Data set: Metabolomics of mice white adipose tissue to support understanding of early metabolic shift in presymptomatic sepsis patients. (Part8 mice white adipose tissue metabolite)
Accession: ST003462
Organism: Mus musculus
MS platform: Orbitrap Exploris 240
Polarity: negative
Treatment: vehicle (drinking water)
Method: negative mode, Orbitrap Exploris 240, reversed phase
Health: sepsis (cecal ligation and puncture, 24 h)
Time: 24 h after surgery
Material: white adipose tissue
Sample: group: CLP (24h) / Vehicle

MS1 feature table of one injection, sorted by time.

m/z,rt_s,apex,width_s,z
669.431,399,1.9e5,3,-
732.428,399,1.9e5,3,-
783.424,399,1.5e5,3,-
421.209,399,1.2e5,3,-
459.247,399,1.2e5,5,-
192.067,399,7.4e4,3,-
229.119,399,6.5e4,3,-
545.245,399,6.2e4,3,-
485.224,399,3.3e5,4,1
563.284,399,2.8e5,3,-
334.124,399,2.0e5,3,-
407.207,399,1.8e5,5,1
489.125,399,1.4e5,3,-
471.208,399,1.4e5,3,-
421.137,399,1.4e5,3,-
434.226,399,1.2e5,5,-
411.108,399,1.1e5,3,-
472.279,399,1.1e5,3,-
446.208,399,9.9e4,3,-
446.158,399,8.9e4,4,-
377.183,399,8.2e4,3,-
368.142,399,6.2e4,4,-
393.190,399,5.9e4,5,-
435.225,400,2.5e5,3,-
873.938,400,1.9e5,3,2
406.199,400,1.9e5,3,-
430.181,400,1.7e5,3,-
159.066,400,1.5e5,3,-
440.202,400,1.5e5,3,-
360.214,400,1.4e5,5,-
314.209,400,1.4e5,7,1
357.178,400,1.1e5,2,-
350.185,400,8.9e4,6,-
799.432,400,7.2e4,3,-
328.224,401,4.2e5,3,-
429.236,401,3.2e5,3,1
241.119,401,3.1e5,3,-
695.362,401,2.8e5,3,2
320.162,401,1.3e5,3,-
442.218,401,1.3e5,3,-
